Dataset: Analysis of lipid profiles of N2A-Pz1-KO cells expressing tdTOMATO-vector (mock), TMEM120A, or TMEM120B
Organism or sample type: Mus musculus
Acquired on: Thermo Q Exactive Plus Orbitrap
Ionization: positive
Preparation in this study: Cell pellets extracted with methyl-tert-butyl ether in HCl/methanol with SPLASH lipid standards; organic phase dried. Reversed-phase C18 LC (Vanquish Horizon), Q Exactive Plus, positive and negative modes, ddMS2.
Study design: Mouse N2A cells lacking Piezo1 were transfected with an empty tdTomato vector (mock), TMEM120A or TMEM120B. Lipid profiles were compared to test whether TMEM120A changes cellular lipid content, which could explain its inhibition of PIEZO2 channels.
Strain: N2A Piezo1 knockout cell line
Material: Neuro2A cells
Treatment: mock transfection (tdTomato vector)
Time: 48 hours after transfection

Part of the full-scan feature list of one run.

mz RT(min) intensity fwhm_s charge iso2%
406.3883 9.60 1.8e5 12 - -
634.4064 9.60 1.8e5 11 - -
804.6026 9.60 1.7e5 15 - -
524.3138 9.60 8.3e4 11 - -
567.3545 9.60 7.6e4 13 - -
561.3142 9.61 2.4e5 14 - -
609.3383 9.61 2.3e5 11 - -
688.4146 9.61 1.7e5 13 - -
636.2944 9.61 1.4e5 10 - -
336.2889 9.61 1.3e5 9 - -
805.0095 9.61 1.2e5 5 - -
690.4304 9.61 1.0e5 9 - -
1072.7274 9.61 1.0e5 6 1 -
933.5917 9.61 9.4e4 9 - -
319.2625 9.61 8.6e4 10 - -
581.4108 9.61 8.4e4 4 - -
638.2951 9.61 7.3e4 8 - -
1065.6836 9.61 6.4e5 6 1 -
319.2836 9.61 3.4e5 12 1 -
341.2654 9.61 1.8e5 10 - -
665.4850 9.61 1.5e5 10 - -
464.3578 9.61 1.5e5 15 - -
505.3453 9.61 1.3e5 10 - -
532.4060 9.61 1.1e5 7 - -
1050.7455 9.62 4.5e5 6 - -
626.3393 9.62 2.5e5 9 - -
669.4519 9.62 1.9e5 13 1 -
521.9720 9.62 8.5e4 9 - -
549.3141 9.62 7.6e4 6 - -
562.3078 9.62 7.5e4 8 - -
580.4072 9.63 2.9e5 12 - -
760.5761 9.63 2.2e5 16 - -
667.4363 9.63 2.1e5 10 - -
623.4743 9.63 1.7e5 11 1 -
609.4587 9.63 1.5e5 10 - -
717.5538 9.63 1.3e5 16 - -
452.3725 9.63 1.1e5 6 - -
407.3915 9.63 7.5e4 5 - -
552.3287 9.64 3.7e5 16 - -
320.2789 9.64 2.2e5 11 - -
